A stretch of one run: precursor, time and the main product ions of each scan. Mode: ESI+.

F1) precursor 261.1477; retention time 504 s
98.976 = 100.0
98.991 = 19.7
99.980 = 6.4
140.004 = 11.7
141.038 = 3.9
158.999 = 39.5
159.041 = 12.5
160.005 = 31.3
160.036 = 22.9
178.009 = 13.2
201.027 = 32.7

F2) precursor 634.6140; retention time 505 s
250.256 = 4.7
262.252 = 37.2
280.264 = 5.9
369.353 = 2.4
586.582 = 3.4
598.595 = 9.5
599.519 = 2.2
616.599 = 100.0
634.611 = 29.8

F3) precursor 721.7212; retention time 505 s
59.064 = 9.3
74.102 = 3.8
88.113 = 24.7
262.253 = 4.1
262.259 = 2.0
313.143 = 3.3
321.207 = 10.7
369.353 = 8.4
370.353 = 21.9
405.325 = 5.7
451.220 = 2.7
451.230 = 14.0
580.535 = 15.8
586.584 = 4.6
604.605 = 10.8
616.601 = 8.6
616.623 = 4.7
634.610 = 9.5
653.322 = 11.2
653.332 = 11.8
661.504 = 2.4
661.520 = 4.7
704.565 = 1.7
719.184 = 3.4
721.717 = 100.0

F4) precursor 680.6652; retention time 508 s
59.063 = 14.7
245.231 = 0.5
264.269 = 1.6
381.300 = 2.6
383.315 = 3.2
409.337 = 0.8
437.350 = 0.5
463.380 = 2.3
491.411 = 1.7
495.267 = 2.0
519.442 = 2.2
551.322 = 2.6
603.530 = 1.6
604.598 = 3.2
607.386 = 1.8
607.416 = 0.9
663.454 = 11.0
663.553 = 1.0
678.474 = 1.2
680.665 = 100.0

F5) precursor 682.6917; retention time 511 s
57.085 = 3.7
59.063 = 100.0
59.084 = 3.7
60.067 = 13.1
88.117 = 3.4
102.127 = 6.1
369.361 = 9.3
370.356 = 4.7
381.297 = 7.1
383.314 = 28.4
384.316 = 14.2
384.332 = 9.5
436.358 = 2.5
492.417 = 10.7
553.339 = 8.5
576.518 = 8.7
577.507 = 11.6
597.494 = 5.9
605.639 = 6.0
606.607 = 8.9
609.394 = 23.9
623.646 = 3.0
664.632 = 12.5
665.462 = 86.3
665.567 = 15.6
670.608 = 38.7
670.631 = 37.8

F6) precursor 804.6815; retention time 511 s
184.073 = 20.1
301.131 = 1.9
369.353 = 8.2
401.290 = 2.4
406.231 = 2.0
413.266 = 35.7
414.270 = 44.4
414.305 = 1.5
486.346 = 1.3
488.286 = 1.7
505.389 = 1.8
531.403 = 5.7
603.533 = 1.9
670.609 = 1.0
744.505 = 4.8
744.536 = 4.9
744.552 = 1.6
769.629 = 1.6
787.636 = 5.0
804.683 = 100.0

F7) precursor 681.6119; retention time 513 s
59.063 = 64.3
245.230 = 6.3
295.236 = 8.4
320.279 = 8.2
369.356 = 13.8
370.364 = 13.3
381.299 = 11.3
382.302 = 13.0
383.315 = 30.9
384.316 = 44.1
407.320 = 36.9
408.318 = 39.4
409.323 = 5.8
492.492 = 5.1
496.274 = 9.0
546.715 = 5.4
552.324 = 27.8
552.354 = 8.1
575.487 = 6.9
576.502 = 56.3
582.959 = 5.5
604.542 = 11.3
604.596 = 8.5
605.590 = 7.1
608.396 = 25.6
646.569 = 8.8
664.456 = 100.0
664.562 = 13.3

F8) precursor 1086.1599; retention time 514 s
221.086 = 2.8
475.004 = 1.6
534.973 = 1.8
608.993 = 1.5
668.952 = 2.5
742.972 = 4.1
757.032 = 1.3
788.884 = 1.7
788.908 = 1.5
802.934 = 2.7
831.048 = 2.7
876.964 = 10.0
891.013 = 4.7
965.034 = 37.2
1053.099 = 62.6
1069.132 = 40.2
1086.158 = 100.0

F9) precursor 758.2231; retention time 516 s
73.049 = 1.5
147.066 = 6.6
149.045 = 4.3
207.032 = 5.2
221.085 = 18.0
225.043 = 3.0
239.094 = 1.8
267.000 = 3.8
281.051 = 50.6
295.103 = 5.5
299.062 = 16.1
324.986 = 1.4
326.967 = 6.9
341.018 = 29.0
355.070 = 30.1
359.029 = 6.6
369.122 = 2.7
400.985 = 2.4
415.037 = 28.1
429.088 = 45.4
445.120 = 1.5
475.002 = 3.3
489.055 = 1.4
503.107 = 57.1
563.072 = 1.8
741.193 = 3.9
755.780 = 4.8
758.218 = 100.0

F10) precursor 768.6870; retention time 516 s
88.113 = 17.9
184.067 = 2.3
282.278 = 4.8
284.049 = 1.5
369.359 = 2.3
389.309 = 3.6
509.416 = 1.4
579.526 = 7.4
627.524 = 0.8
627.550 = 3.8
706.589 = 0.8
708.505 = 5.7
768.679 = 100.0

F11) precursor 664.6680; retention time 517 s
59.063 = 13.9
147.116 = 2.1
278.283 = 14.0
279.284 = 16.0
280.288 = 8.5
295.228 = 2.7
296.235 = 8.2
297.296 = 2.1
298.302 = 3.0
367.378 = 2.0
369.350 = 7.7
370.355 = 10.7
496.277 = 7.8
616.633 = 3.5
628.630 = 16.3
629.534 = 13.7
644.654 = 3.6
645.635 = 5.4
646.555 = 5.8
646.638 = 90.1
647.540 = 13.4
647.679 = 8.9
664.671 = 100.0

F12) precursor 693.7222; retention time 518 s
59.062 = 1.4
88.113 = 50.7
337.266 = 3.5
339.288 = 2.3
394.347 = 3.7
606.610 = 26.3
630.600 = 12.6
648.636 = 21.6
657.639 = 4.8
658.568 = 12.1
658.598 = 4.8
676.546 = 1.6
676.581 = 3.3
676.600 = 1.6
693.722 = 100.0

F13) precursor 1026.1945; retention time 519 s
221.084 = 4.2
281.051 = 1.1
355.070 = 1.1
400.984 = 1.0
415.034 = 1.0
460.952 = 1.1
475.001 = 1.1
534.969 = 2.1
549.022 = 0.9
594.937 = 3.2
608.988 = 3.8
668.951 = 1.4
683.006 = 3.7
728.919 = 6.0
742.972 = 8.2
816.991 = 15.6
831.043 = 6.6
905.061 = 39.2
919.112 = 1.2
993.133 = 42.5
1009.161 = 13.2
1026.190 = 100.0

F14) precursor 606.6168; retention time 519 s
83.088 = 1.0
258.211 = 1.1
266.282 = 22.4
266.304 = 1.7
272.222 = 0.7
284.293 = 4.0
340.360 = 5.5
588.611 = 20.8
606.621 = 100.0

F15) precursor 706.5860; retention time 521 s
59.062 = 4.4
197.082 = 1.4
257.216 = 1.8
263.239 = 1.6
313.277 = 1.7
333.282 = 8.4
339.290 = 2.7
361.314 = 1.9
367.331 = 1.6
383.308 = 2.2
385.343 = 11.3
407.319 = 7.2
409.330 = 12.7
411.350 = 6.4
433.323 = 3.1
433.342 = 2.5
435.354 = 1.5
519.436 = 2.8
545.455 = 3.4
547.469 = 11.6
573.499 = 7.0
601.521 = 10.2
620.616 = 3.0
630.614 = 4.6
646.599 = 2.5
671.565 = 19.6
689.566 = 14.3
706.593 = 100.0

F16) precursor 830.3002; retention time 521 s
88.113 = 37.4
89.117 = 2.3
830.302 = 100.0

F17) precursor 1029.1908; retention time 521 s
221.082 = 2.3
222.082 = 1.0
536.976 = 1.2
537.972 = 1.4
597.930 = 1.0
619.624 = 1.3
638.646 = 1.6
670.964 = 1.4
729.926 = 1.2
730.936 = 2.0
731.919 = 2.5
744.981 = 1.2
745.968 = 3.1
818.008 = 1.4
818.983 = 3.4
819.993 = 7.4
820.028 = 0.9
833.036 = 1.5
834.042 = 4.2
906.062 = 1.0
907.048 = 1.6
907.072 = 3.6
908.063 = 20.8
995.125 = 1.6
996.133 = 28.2
1012.161 = 13.6
1012.207 = 1.6
1029.192 = 100.0

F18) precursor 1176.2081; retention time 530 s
221.084 = 2.3
668.955 = 2.1
742.973 = 3.4
788.886 = 2.2
802.938 = 3.4
831.047 = 1.7
876.957 = 8.7
891.009 = 6.0
965.029 = 33.8
1039.049 = 2.5
1053.101 = 73.4
1069.132 = 76.6
1127.121 = 2.7
1141.170 = 5.4
1159.178 = 18.8
1176.208 = 100.0

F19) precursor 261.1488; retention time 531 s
56.968 = 6.2
98.977 = 100.0
99.980 = 18.0
101.009 = 2.1
140.004 = 4.9
140.016 = 7.3
141.001 = 21.9
141.038 = 12.2
158.997 = 24.6
159.031 = 12.9
159.997 = 26.0
160.039 = 27.2
178.044 = 8.2
200.059 = 8.7
201.025 = 14.5
220.021 = 15.2

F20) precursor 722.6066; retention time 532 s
243.215 = 2.8
369.349 = 26.6
370.353 = 4.7
453.208 = 2.5
579.366 = 8.6
687.559 = 3.3
705.498 = 100.0
722.613 = 14.1

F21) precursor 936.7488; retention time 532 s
283.204 = 1.6
311.232 = 1.7
391.297 = 2.5
573.488 = 6.2
574.485 = 1.9
575.499 = 7.5
597.511 = 1.6
599.505 = 22.1
601.530 = 2.7
615.480 = 1.6
619.471 = 3.2
621.477 = 2.7
775.668 = 3.1
789.622 = 3.1
883.720 = 3.5
901.724 = 76.1
902.853 = 1.9
918.762 = 1.9
936.743 = 100.0

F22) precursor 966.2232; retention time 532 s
221.085 = 9.2
400.984 = 1.4
429.092 = 5.0
534.980 = 7.1
549.012 = 6.4
594.930 = 3.3
594.952 = 1.7
608.992 = 8.5
637.101 = 1.7
668.951 = 2.7
756.995 = 1.9
771.070 = 15.2
789.862 = 11.6
845.088 = 12.0
933.158 = 31.4
933.189 = 7.3
939.701 = 4.2
939.742 = 6.3
949.172 = 6.3
949.203 = 10.3
949.236 = 2.1
957.619 = 8.5
966.213 = 100.0

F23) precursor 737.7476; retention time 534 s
59.064 = 2.0
88.113 = 38.8
264.268 = 3.6
632.635 = 24.4
650.645 = 8.4
720.523 = 1.3
720.596 = 0.9
737.750 = 100.0

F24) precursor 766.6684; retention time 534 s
59.060 = 1.2
59.072 = 0.6
88.114 = 27.6
102.128 = 4.6
102.134 = 1.5
103.131 = 0.8
117.105 = 5.7
264.259 = 4.9
447.331 = 1.6
581.533 = 9.1
581.555 = 3.6
632.621 = 2.8
706.559 = 4.0
749.528 = 6.2
766.674 = 100.0

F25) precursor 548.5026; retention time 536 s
107.048 = 24.4
149.058 = 36.3
163.114 = 7.4
167.071 = 30.2
395.100 = 5.7
419.350 = 82.1
451.352 = 3.1
475.410 = 100.0
531.404 = 21.6
531.480 = 26.6

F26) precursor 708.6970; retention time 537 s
59.064 = 18.3
264.270 = 1.2
409.331 = 3.6
411.348 = 6.8
435.347 = 6.0
437.363 = 1.2
463.379 = 1.2
491.413 = 1.7
519.432 = 0.6
521.453 = 0.8
547.471 = 1.7
575.502 = 7.0
603.534 = 1.7
614.615 = 0.5
632.637 = 5.2
650.644 = 1.6
691.585 = 0.6
706.424 = 0.7
708.697 = 100.0

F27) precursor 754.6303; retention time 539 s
672.622 = 100.0
713.393 = 7.0
752.995 = 2.9

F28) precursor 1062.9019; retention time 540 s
282.278 = 2.7
308.291 = 3.9
310.309 = 5.9
413.266 = 11.3
413.286 = 2.1
638.569 = 7.3
672.625 = 100.0
777.564 = 4.7
1045.839 = 19.3
1045.873 = 7.0
1062.898 = 55.5

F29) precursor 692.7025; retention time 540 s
59.063 = 13.3
88.111 = 0.8
328.945 = 0.8
339.285 = 8.3
360.973 = 1.6
393.334 = 5.1
414.264 = 3.5
517.459 = 1.0
657.564 = 3.3
657.589 = 23.7
657.637 = 3.3
657.664 = 2.2
675.561 = 6.7
675.658 = 4.5
692.697 = 100.0

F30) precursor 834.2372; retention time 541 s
221.084 = 6.6
222.085 = 2.0
223.082 = 2.1
266.999 = 1.5
281.052 = 9.6
282.052 = 3.9
283.049 = 4.7
295.103 = 1.3
299.062 = 1.8
341.018 = 3.2
342.019 = 1.6
343.016 = 2.2
355.070 = 26.9
356.071 = 15.0
357.069 = 21.4
415.035 = 3.2
416.036 = 1.9
417.034 = 3.2
429.088 = 4.1
430.090 = 2.7
431.087 = 5.0
503.106 = 3.1
504.108 = 2.7
505.105 = 6.0
579.124 = 3.5
817.211 = 3.0
831.554 = 1.6
834.236 = 100.0

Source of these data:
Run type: pooled QC
Method: positive mode
Study: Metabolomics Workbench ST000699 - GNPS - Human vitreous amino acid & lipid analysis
